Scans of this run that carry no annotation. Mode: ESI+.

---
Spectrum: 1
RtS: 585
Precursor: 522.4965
MZ: [183.980,184.896,185.124,197.023,210.897,228.835,229.928,242.976,268.057,275.084,300.988,326.115,351.053,378.117,403.272,477.776,480.334,486.335,504.155,505.118,505.283,506.286]
height: [52,4,3,6,8,3,5,22,6,5,2,9,4,7,6,2,6,5,100,27,22,27]

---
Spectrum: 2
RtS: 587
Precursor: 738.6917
MZ: [259.149,260.102,276.156,277.126,298.109,326.223,327.166,396.134,558.356,558.509,559.432,560.431,561.441,576.098,576.432,577.451,719.230,719.522,720.348,721.151,721.394,722.279]
height: [25,10,40,22,6,32,11,10,100,16,41,30,7,11,28,12,20,14,17,6,24,6]

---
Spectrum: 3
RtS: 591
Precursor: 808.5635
MZ: [235.973,289.008,478.219,479.186,480.203,481.189,482.125,496.215,497.232,498.227,499.203,770.421,773.392,788.527,789.134,789.442,789.844,790.305,790.471,791.292,791.551,793.407]
height: [6,4,100,20,55,11,4,93,26,59,13,7,4,12,4,18,4,10,6,10,7,7]

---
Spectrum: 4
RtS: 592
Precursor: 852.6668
MZ: [393.101,398.149,407.035,438.054,465.077,706.394,707.311,707.543,770.609,771.437,771.666,793.431,815.495,816.436,817.496,833.411,834.212,834.459,835.491,836.643,837.308,850.730]
height: [22,34,23,21,35,99,46,24,17,39,20,20,32,40,19,100,34,65,77,37,45,19]

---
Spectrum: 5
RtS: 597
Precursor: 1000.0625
MZ: [438.268,482.265,483.260,496.325,500.228,501.216,502.308,522.206]
height: [1,64,15,1,100,27,2,1]

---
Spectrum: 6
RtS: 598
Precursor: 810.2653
MZ: [236.051,478.162,479.186,480.171,481.160,482.246,496.184,496.317,497.032,498.244,499.229,500.246,751.452,764.491,774.361,790.468,791.174,791.456,791.894,792.406,793.372,794.476]
height: [9,11,5,100,26,2,11,2,4,83,19,4,2,2,3,8,3,10,2,5,5,2]

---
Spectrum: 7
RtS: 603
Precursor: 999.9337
MZ: [406.995,478.108,480.223,481.116,482.201,483.157,496.206,497.197,498.257,500.274,501.267,527.225,539.154,545.201,555.224,556.156,573.257,979.596,980.467,980.740,981.539,982.560]
height: [74,27,42,21,54,23,48,31,40,100,31,26,25,36,21,41,28,59,71,25,50,36]

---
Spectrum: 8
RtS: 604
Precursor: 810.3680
MZ: [236.067,393.095,478.245,479.219,480.224,481.218,482.265,496.222,497.206,498.251,499.231,500.146,666.285,772.407,775.475,790.465,791.198,791.562,792.285,792.629,793.363,793.558]
height: [6,1,10,6,100,29,4,9,2,96,24,3,1,2,1,5,3,2,2,2,2,1]

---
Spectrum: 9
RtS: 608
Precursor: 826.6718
MZ: [415.039,480.210,481.121,482.228,483.205,497.264,498.301,499.156,500.253,501.200,709.266,733.320,738.568,767.397,780.347,791.318,792.438,797.492,807.489,808.450,809.480,810.463]
height: [14,38,15,100,13,11,35,21,43,19,8,8,12,18,10,9,8,8,28,50,53,19]

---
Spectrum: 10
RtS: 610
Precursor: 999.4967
MZ: [395.058,438.171,482.234,483.224,500.244,501.266,555.120,556.079]
height: [2,2,49,13,100,27,1,1]

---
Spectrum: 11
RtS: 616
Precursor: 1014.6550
MZ: [480.225,481.271,496.290,498.225,499.211,994.487,995.504,996.511,997.637]
height: [38,5,1,100,11,1,1,2,1]

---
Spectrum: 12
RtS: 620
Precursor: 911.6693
MZ: [453.217,465.129,466.214,467.132,468.115,469.101,891.477,892.464,893.457,894.369,895.617,909.645]
height: [1,10,3,100,30,2,2,2,3,2,2,2]

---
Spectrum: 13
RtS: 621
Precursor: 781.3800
MZ: [254.928,325.063,338.137,445.062,453.029,466.116,484.096,498.214,557.053,594.241,600.415,699.360,718.457,745.405,746.483,761.471,761.739,762.433,763.340,764.107,764.495,765.373]
height: [16,17,15,15,17,17,17,20,18,15,19,20,18,26,22,63,21,100,92,21,67,27]

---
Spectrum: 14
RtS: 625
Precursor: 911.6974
MZ: [449.072,450.081,453.092,455.126,465.129,466.105,467.130,468.091,469.100,482.164,483.107,484.116,513.077,830.422,873.546,874.494,891.511,892.584,893.554,894.486,895.456,909.600]
height: [22,13,21,11,61,23,100,32,42,8,48,21,9,9,8,10,29,25,24,24,13,17]

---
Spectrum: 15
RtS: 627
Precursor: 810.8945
MZ: [236.034,341.103,382.081,478.267,480.204,481.190,482.245,483.246,498.222,499.188,500.223,501.274,729.422,750.710,751.365,774.438,790.534,791.415,792.411,793.465,794.406,803.741]
height: [8,2,4,3,89,34,58,5,100,29,51,3,4,3,3,4,4,9,12,10,4,3]

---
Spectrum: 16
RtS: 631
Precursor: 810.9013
MZ: [236.095,320.991,341.171,480.183,481.177,482.236,483.246,496.117,498.215,499.202,500.263,501.211,754.117,774.294,775.280,776.305,780.408,791.419,792.404,792.595,793.386,794.552]
height: [14,3,4,84,22,100,14,3,87,28,80,9,3,4,3,3,4,11,11,3,10,10]

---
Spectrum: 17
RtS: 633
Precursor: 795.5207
MZ: [382.963,465.149,479.181,480.173,481.041,496.147,498.204,499.215,613.218,614.367,656.367,679.216,697.202,757.419,759.393,760.548,775.493,776.458,777.393,778.357,778.633,795.511]
height: [3,4,5,4,4,5,13,6,9,3,4,4,3,4,5,3,8,23,17,16,4,100]

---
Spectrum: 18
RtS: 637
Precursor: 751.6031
MZ: [290.196,447.210,471.144,485.716,508.239,530.174,552.412,568.335,569.163,570.319,570.635,571.108,572.492,668.165,714.493,715.399,716.552,732.173,732.480,733.432,734.419,749.535]
height: [35,18,18,18,31,22,100,18,90,60,27,21,45,20,23,21,27,32,28,95,47,25]

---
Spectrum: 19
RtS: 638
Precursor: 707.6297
MZ: [227.928,378.099,397.114,397.928,435.140,445.032,524.055,525.132,526.093,549.375,576.224,578.163,596.386,609.282,662.147,664.387,670.359,672.328,688.367,689.386,690.373,691.342]
height: [7,12,8,9,14,12,10,100,29,11,11,7,9,9,16,8,9,15,27,24,62,18]

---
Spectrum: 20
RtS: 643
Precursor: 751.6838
MZ: [334.136,351.928,470.132,498.964,542.231,552.381,553.441,569.151,570.472,571.507,588.510,605.266,668.188,669.200,709.306,714.247,717.494,732.426,732.628,733.328,733.583,734.334]
height: [15,18,15,17,19,100,37,47,53,29,19,15,15,14,19,20,14,75,16,42,21,49]

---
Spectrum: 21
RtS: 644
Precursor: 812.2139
MZ: [236.007,480.267,481.283,482.220,483.205,484.247,498.224,500.271,501.270,523.211,700.315,729.336,731.158,751.521,774.613,775.325,776.495,792.424,793.396,794.402,795.448,810.584]
height: [9,6,4,100,29,4,14,97,22,3,2,3,2,2,2,2,2,14,11,12,6,5]

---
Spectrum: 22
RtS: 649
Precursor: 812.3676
MZ: [236.039,354.994,477.029,480.255,482.233,483.252,498.200,499.109,500.223,501.247,530.320,547.182,652.223,683.388,728.343,729.391,774.599,792.450,793.508,794.452,795.467,810.515]
height: [9,4,4,10,100,29,10,5,81,17,5,5,5,4,6,6,6,27,17,12,9,24]

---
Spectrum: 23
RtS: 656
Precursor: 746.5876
MZ: [264.957,270.948,318.066,391.018,449.092,450.117,465.088,467.053,547.061,548.147,631.277,675.411,685.433,701.304,702.296,710.346,711.370,726.404,727.402,728.464,729.400,730.463]
height: [8,6,6,6,33,11,11,9,7,6,7,8,7,18,8,7,7,9,25,20,100,12]

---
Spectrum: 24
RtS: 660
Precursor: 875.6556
MZ: [417.175,444.954,447.030,448.152,449.110,450.088,454.182,465.040,466.052,467.103,505.053,718.476,830.265,838.517,839.407,840.570,855.536,856.507,857.503,858.461,859.579,873.496]
height: [3,3,4,4,100,27,3,3,4,3,3,4,2,3,3,4,12,13,9,10,6,4]

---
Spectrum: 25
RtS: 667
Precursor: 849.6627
MZ: [498.311,537.184,553.191,567.307,568.329,621.297,622.323,635.360,696.465,697.490,698.520,706.532,811.539,812.468,813.492,814.412,829.497,830.471,831.545,832.524,833.547,847.592]
height: [12,12,20,12,12,20,15,14,73,37,17,12,16,16,19,14,64,57,53,30,17,100]

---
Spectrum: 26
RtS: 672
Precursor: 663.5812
MZ: [194.959,314.928,385.115,391.074,395.200,413.210,436.929,495.089,514.040,521.053,543.245,544.155,565.141,594.209,607.300,610.865,617.252,628.363,644.122,644.389,645.364,646.716]
height: [7,10,7,12,8,7,8,8,7,7,100,21,12,9,15,9,8,10,11,16,25,10]

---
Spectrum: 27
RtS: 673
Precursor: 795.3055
MZ: [236.004,480.237,481.278,482.284,483.242,498.260,499.256,500.281,501.226,615.205,675.415,676.462,677.432,747.388,757.614,759.482,760.521,775.433,776.427,777.440,778.418,793.540]
height: [13,65,18,43,16,100,39,88,9,9,88,38,12,9,14,8,15,22,31,27,25,20]

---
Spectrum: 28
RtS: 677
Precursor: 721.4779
MZ: [344.171,422.053,423.253,426.113,440.977,479.106,494.107,497.085,525.118,526.119,647.347,684.379,685.286,686.237,686.541,701.188,701.455,702.365,702.655,703.338,704.463,705.388]
height: [12,21,14,18,16,13,11,14,100,36,11,24,16,17,16,19,31,60,29,47,90,29]

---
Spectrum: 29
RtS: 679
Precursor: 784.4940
MZ: [439.156,453.137,454.198,502.177,503.081,504.063,505.251,602.284,708.475,725.267,739.466,746.519,747.431,748.549,749.440,749.697,750.435,764.626,765.429,766.422,767.448,782.553]
height: [15,62,38,13,26,16,18,13,13,15,14,13,18,37,32,14,14,71,65,100,63,30]

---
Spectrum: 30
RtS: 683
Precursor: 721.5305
MZ: [395.067,408.067,427.150,444.090,459.227,465.033,501.115,525.100,633.374,638.299,640.335,677.321,684.331,685.348,686.449,687.485,701.523,702.366,703.373,704.160,704.425,705.451]
height: [22,35,25,22,23,20,28,88,32,26,27,19,45,37,43,30,60,72,100,30,31,53]

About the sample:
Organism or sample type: Fungi
MS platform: amaZon X
Preparation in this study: Crude extracts of fungal strains in pure culture analysed by UPLC-ESI-MS/MS on an amaZon X ion trap.
Setting: root endosphere isolate
Method: UPLC-ESI-MS/MS, amaZon X
Material: crude extract of pure fungal culture
Data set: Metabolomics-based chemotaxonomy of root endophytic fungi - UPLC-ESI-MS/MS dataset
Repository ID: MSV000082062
